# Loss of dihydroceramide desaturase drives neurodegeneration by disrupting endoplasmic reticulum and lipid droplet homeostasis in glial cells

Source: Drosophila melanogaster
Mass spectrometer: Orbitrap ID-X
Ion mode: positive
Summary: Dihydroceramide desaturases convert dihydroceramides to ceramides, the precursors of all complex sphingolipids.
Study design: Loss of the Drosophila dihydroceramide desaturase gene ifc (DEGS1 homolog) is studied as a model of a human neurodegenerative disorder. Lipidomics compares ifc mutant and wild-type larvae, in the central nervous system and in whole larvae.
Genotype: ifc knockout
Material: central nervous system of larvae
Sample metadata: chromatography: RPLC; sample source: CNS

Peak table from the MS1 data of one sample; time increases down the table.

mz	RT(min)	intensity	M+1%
434.780	1.52	2.0e5	-
643.416	1.52	1.4e5	44
346.295	1.52	8.6e4	-
716.398	1.52	7.0e4	-
524.262	1.52	5.6e4	-
699.372	1.52	4.9e4	-
372.220	1.52	4.4e4	-
267.180	1.52	3.5e5	13
253.165	1.52	1.5e5	16
474.270	1.52	1.1e5	-
628.346	1.52	7.8e4	-
270.191	1.52	5.7e4	-
598.382	1.52	5.4e4	-
213.110	1.52	5.0e4	-
584.320	1.52	4.5e4	-
351.578	1.53	2.1e5	-
556.367	1.53	1.9e5	24
223.154	1.53	1.5e5	13
655.345	1.53	1.4e5	33
672.372	1.53	1.3e5	-
388.242	1.53	1.2e5	22
548.375	1.53	6.9e4	71
278.687	1.53	6.6e4	-
359.262	1.53	5.2e4	-
311.206	1.53	4.9e4	-
312.202	1.53	4.3e4	-
710.432	1.53	4.3e4	-
1051.715	1.53	2.5e5	64
378.850	1.53	9.8e4	-
481.771	1.53	6.9e4	58
796.568	1.53	6.3e4	-
342.264	1.53	5.6e4	-
238.165	1.53	5.2e4	-
326.217	1.53	5.1e4	-
394.824	1.53	4.7e4	-
243.120	1.54	2.5e5	-
227.175	1.54	6.9e4	-
372.259	1.54	5.4e4	-
314.217	1.54	4.6e4	-
912.579	1.54	4.5e4	47
666.406	1.54	4.4e4	-
460.254	1.55	2.2e5	23
358.259	1.55	2.2e5	-
229.236	1.55	1.7e5	-
306.206	1.55	1.3e5	-
287.147	1.55	1.3e5	-
868.553	1.55	1.1e5	50
273.131	1.55	9.3e4	-
757.448	1.55	7.4e4	50
543.364	1.55	7.4e4	-
456.793	1.55	6.7e4	60
289.105	1.55	6.6e4	-
268.175	1.55	6.2e4	-
303.178	1.55	4.4e4	-
567.364	1.55	1.9e5	32
312.238	1.55	1.8e5	14
635.367	1.55	1.6e5	36
230.081	1.55	1.2e5	19
435.282	1.55	1.1e5	33
399.289	1.55	8.4e4	-
298.222	1.55	8.1e4	-
259.152	1.55	7.9e4	-
351.912	1.55	6.9e4	36
268.212	1.55	6.8e4	-
238.201	1.56	1.8e5	16
202.086	1.56	4.7e4	-
375.767	1.57	5.7e4	-
576.796	1.57	5.0e4	-
253.239	1.57	4.9e4	-
344.262	1.57	4.7e4	-
498.809	1.57	5.0e4	-
482.835	1.57	4.3e4	-
284.118	1.58	1.1e5	23
356.868	1.58	4.4e4	-
398.788	1.59	1.4e5	13
221.074	1.59	1.2e5	13
330.200	1.59	8.7e4	23
340.894	1.60	7.8e4	-
271.152	1.60	5.6e4	-
316.238	1.61	2.0e5	-
513.809	1.61	1.5e5	58
212.082	1.61	1.3e5	12
441.280	1.61	5.2e4	-
317.194	1.61	4.6e4	-
391.011	1.62	2.1e5	16
204.059	1.62	1.8e5	10
307.207	1.62	1.8e5	37
462.242	1.62	1.2e5	37
278.092	1.62	8.5e4	-
388.995	1.62	7.9e4	-
1026.610	1.62	4.5e4	58
838.542	1.63	2.2e5	53
649.383	1.63	1.6e5	32
300.253	1.63	1.5e5	16
456.837	1.63	1.1e5	-
296.243	1.63	9.9e4	14
289.141	1.63	8.3e4	-
209.074	1.63	5.0e4	-
251.185	1.63	3.1e5	13
440.863	1.63	1.8e5	-
918.545	1.63	9.7e4	59
605.390	1.63	7.1e4	82
341.128	1.63	6.8e4	-
557.339	1.63	6.0e4	58
560.822	1.63	5.9e4	-
926.595	1.63	5.2e4	58
574.286	1.64	3.1e5	30
1065.730	1.64	9.6e4	79
294.861	1.64	8.5e4	73
267.996	1.64	7.6e4	-
511.356	1.64	5.1e4	95
434.855	1.64	1.2e5	-
355.915	1.65	1.7e5	59
428.228	1.65	7.9e4	30
462.845	1.65	6.2e4	-
576.369	1.66	1.7e5	71
638.809	1.66	6.1e4	-
350.207	1.66	4.5e4	34
610.819	1.67	7.5e4	-
588.837	1.67	6.0e4	-
699.406	1.68	3.3e5	32
632.801	1.68	5.1e4	-
219.059	1.68	4.5e4	-
743.433	1.68	1.8e5	42
598.383	1.68	7.1e4	80
412.873	1.68	6.6e4	-
331.209	1.69	2.9e5	17
309.227	1.69	1.8e5	18
226.180	1.69	1.2e5	14
354.285	1.69	7.9e4	23
372.275	1.69	7.8e4	18
428.337	1.69	5.3e4	32
347.183	1.69	5.2e4	-
567.341	1.69	4.8e4	30
615.437	1.70	4.9e4	64
571.411	1.71	6.9e4	49
623.360	1.72	1.1e5	73
549.398	1.72	5.7e4	71
279.182	1.72	5.6e4	-
505.372	1.72	5.2e4	69
593.424	1.72	5.1e4	38
207.159	1.72	1.9e5	10
252.217	1.72	1.9e5	12
527.385	1.72	6.7e4	52
557.380	1.72	5.0e4	56
483.358	1.72	4.4e4	63
221.175	1.72	4.4e4	-
296.243	1.73	1.2e5	17
358.222	1.73	6.4e4	-
229.141	1.73	6.1e4	-
358.228	1.74	1.5e5	29
269.136	1.74	2.9e5	14
314.269	1.74	9.7e4	-
247.154	1.74	8.8e4	15
205.079	1.74	6.1e4	-
243.157	1.74	4.5e4	-
598.374	1.75	2.7e5	40
641.437	1.76	5.5e4	47
647.390	1.76	5.3e4	43
263.093	1.76	1.1e5	23
315.178	1.76	7.5e4	12
338.254	1.76	5.7e4	19
293.196	1.76	5.4e4	-
698.390	1.77	8.7e4	42
520.817	1.78	6.1e4	51
384.296	1.78	4.7e4	23
217.043	1.78	4.3e4	-
367.108	1.78	6.4e4	32
389.251	1.78	5.5e4	-
655.900	1.78	5.3e4	72
666.471	1.78	4.4e4	59
354.124	1.79	6.5e4	36
276.056	1.79	4.3e4	-
622.445	1.80	7.6e4	71
644.458	1.80	5.3e4	76
600.432	1.82	9.1e4	65
578.418	1.82	8.5e4	67
556.405	1.83	9.5e4	60
534.392	1.83	8.1e4	67
512.379	1.83	8.0e4	55
518.332	1.83	5.2e4	34
291.113	1.84	1.1e5	19
581.380	1.84	7.3e4	44
468.353	1.84	4.7e4	53
372.243	1.85	2.3e5	27
228.196	1.86	3.7e5	13
374.217	1.86	1.5e5	17
502.337	1.86	4.3e4	-
569.309	1.86	1.1e5	-
475.067	1.87	1.9e5	24
206.077	1.87	1.3e5	11
697.427	1.87	8.2e4	42
266.989	1.88	9.4e4	-
724.484	1.88	5.9e4	37
680.458	1.88	2.1e5	34
206.079	1.88	8.7e4	16
223.090	1.88	4.7e4	-
348.290	1.89	1.0e5	35
442.337	1.89	7.4e4	22
249.106	1.89	7.3e4	-
655.398	1.89	6.6e4	-
205.085	1.90	1.1e5	-
313.134	1.90	7.5e4	23
443.300	1.90	7.2e4	26
515.049	1.90	8.0e4	32
529.115	1.90	5.5e4	-
695.492	1.90	4.8e4	67
407.136	1.91	3.4e5	23
249.069	1.91	2.3e5	12
328.285	1.91	2.2e5	21
263.121	1.91	1.8e5	15
664.463	1.91	1.1e5	37
220.090	1.91	8.9e4	-
279.217	1.91	7.1e4	19
673.479	1.91	6.3e4	79
486.084	1.91	5.9e4	32
399.274	1.91	4.4e4	-
896.584	1.92	3.7e5	54
620.437	1.92	3.3e5	40
203.064	1.92	2.4e5	12
432.238	1.92	8.8e4	36
613.335	1.92	8.6e4	-
271.123	1.92	7.8e4	24
597.361	1.92	6.1e4	24
301.199	1.92	5.7e4	-
540.879	1.92	4.8e4	48
629.453	1.92	1.1e5	73
651.466	1.92	9.0e4	72
580.363	1.92	4.5e4	45
445.971	1.93	9.3e4	-
585.426	1.94	1.3e5	62
553.335	1.94	1.2e5	28
607.440	1.94	1.2e5	68
570.312	1.94	4.4e4	-
563.413	1.94	1.1e5	72
279.093	1.94	1.1e5	21
540.377	1.94	7.7e4	-
374.578	1.94	6.6e4	-
509.308	1.95	2.3e5	29
525.282	1.95	1.1e5	-
541.400	1.95	1.0e5	54
469.316	1.95	1.0e5	30
574.431	1.95	8.6e4	36
475.361	1.95	5.3e4	50
446.305	1.95	4.5e4	-
561.364	1.96	2.1e5	66
519.387	1.96	7.9e4	61
668.452	1.96	1.3e5	23
465.282	1.96	9.6e4	27
497.374	1.96	6.6e4	66
481.256	1.96	4.7e4	32
425.290	1.97	1.5e5	24
381.264	1.97	6.6e4	26
712.406	1.97	6.1e4	-
656.215	1.97	5.4e4	30
516.389	1.97	4.5e4	35
416.301	1.97	2.5e5	24
530.405	1.97	8.1e4	49
326.209	1.98	1.9e5	18
400.306	1.98	1.0e5	19
352.233	1.98	6.4e4	-
486.379	1.98	4.9e4	37
380.264	1.99	6.6e4	-
297.106	1.99	1.2e5	20
357.215	2.00	3.5e5	40
502.316	2.00	2.0e5	33
445.636	2.00	1.3e5	15
491.796	2.00	1.1e5	55
516.332	2.00	7.6e4	-
749.399	2.01	9.8e4	41
513.809	2.01	7.1e4	23
982.584	2.01	4.3e4	55
389.254	2.02	3.3e5	72
274.274	2.02	8.5e4	-
500.379	2.02	7.5e4	32
1165.746	2.03	2.9e5	68
667.950	2.03	1.4e5	-
724.513	2.04	4.4e4	45
702.500	2.05	5.8e4	79
228.269	2.05	1.1e5	15
680.487	2.05	7.9e4	79
658.474	2.06	1.0e5	37
341.089	2.07	1.1e5	21
476.264	2.07	5.1e4	-
636.461	2.08	1.4e5	64
614.447	2.08	1.3e5	63
658.975	2.08	8.8e4	44
656.215	2.08	8.6e4	37
394.295	2.08	7.2e4	-
356.103	2.08	6.9e4	-
394.280	2.08	6.7e4	20
366.249	2.08	6.6e4	-
285.290	2.08	4.4e4	-
592.434	2.09	1.1e5	26
628.184	2.09	6.6e4	27
477.380	2.09	2.0e5	27
570.923	2.09	6.7e4	45
463.364	2.10	1.4e5	33
376.260	2.10	6.8e4	20
592.936	2.11	8.0e4	36
526.395	2.11	6.9e4	71
263.121	2.12	1.2e5	17
570.421	2.12	1.0e5	-
548.408	2.12	9.2e4	51
504.382	2.12	4.9e4	69
342.300	2.13	3.1e5	21
532.384	2.13	7.5e4	-
668.954	2.13	6.1e4	-
277.083	2.14	1.9e5	18
504.353	2.14	1.2e5	30
388.242	2.14	5.6e4	-
343.296	2.15	5.7e4	-
198.953	2.15	7.3e4	-
538.052	2.15	4.4e4	-
318.191	2.16	3.5e5	18
301.165	2.16	1.5e5	-
288.290	2.16	1.1e5	25
323.147	2.16	8.3e4	-
504.296	2.16	6.4e4	-
530.348	2.16	5.6e4	-
279.123	2.16	5.0e4	-
437.194	2.17	3.6e5	23
453.168	2.17	3.5e5	29
846.442	2.17	3.3e5	63
472.269	2.17	1.5e5	21
486.266	2.17	9.4e4	-
514.316	2.17	4.9e4	-
446.254	2.17	3.3e5	22
295.118	2.17	3.1e5	-
529.327	2.17	2.0e5	36
558.421	2.17	9.1e4	35
240.232	2.17	6.5e4	-
221.111	2.17	5.6e4	-
208.181	2.17	5.5e4	-
277.107	2.17	4.7e4	-
486.285	2.18	6.0e4	-
544.363	2.18	5.3e4	-
570.825	2.18	4.4e4	-
301.285	2.19	1.1e5	15
537.718	2.19	4.4e4	-
508.367	2.20	7.7e4	49
463.246	2.21	7.3e4	44
214.253	2.22	1.7e5	16
295.101	2.22	9.9e4	-
731.521	2.22	5.9e4	86
804.450	2.22	5.2e4	52
848.477	2.22	4.9e4	44
208.072	2.22	4.4e4	-
219.095	2.23	6.3e4	-
760.424	2.23	4.8e4	35
493.692	2.23	4.4e4	102
529.254	2.24	1.3e5	25
367.105	2.24	8.9e4	20
687.495	2.24	8.8e4	75
709.508	2.24	8.1e4	70
486.343	2.24	5.3e4	26
272.258	2.24	4.3e4	-
507.272	2.24	3.0e5	29
472.291	2.24	2.2e5	28
552.330	2.24	1.1e5	27
665.481	2.25	1.2e5	84
596.356	2.26	2.8e5	31
643.468	2.26	1.3e5	74
964.560	2.26	5.1e4	48
511.390	2.26	4.9e4	44
573.280	2.27	2.7e5	30
253.239	2.27	1.0e5	-
621.957	2.27	8.6e4	44
711.406	2.27	4.4e4	-
920.534	2.29	2.2e5	48
721.333	2.29	4.7e4	-
450.308	2.29	4.6e4	-
859.482	2.29	4.6e4	43
661.332	2.29	2.6e5	36
364.260	2.29	2.6e5	26
705.359	2.29	1.8e5	40
621.455	2.29	1.5e5	-
749.385	2.29	1.3e5	42
860.513	2.29	1.1e5	36
793.411	2.29	1.1e5	35
599.442	2.29	1.1e5	72
577.429	2.29	9.6e4	66
555.416	2.29	9.3e4	54
533.403	2.29	7.9e4	48
765.359	2.29	4.8e4	44
726.455	2.29	4.3e4	-
816.487	2.30	2.5e5	51
581.811	2.30	5.3e4	-
809.385	2.30	4.8e4	41
837.437	2.30	4.3e4	49
815.456	2.31	1.3e5	40
431.231	2.33	1.1e5	-
460.281	2.33	9.0e4	-
225.207	2.34	2.2e5	-
331.131	2.34	8.5e4	17
430.235	2.35	5.7e4	25
390.337	2.35	7.4e4	32
281.111	2.37	1.1e5	-
462.276	2.38	2.2e5	-
488.301	2.39	2.5e5	-
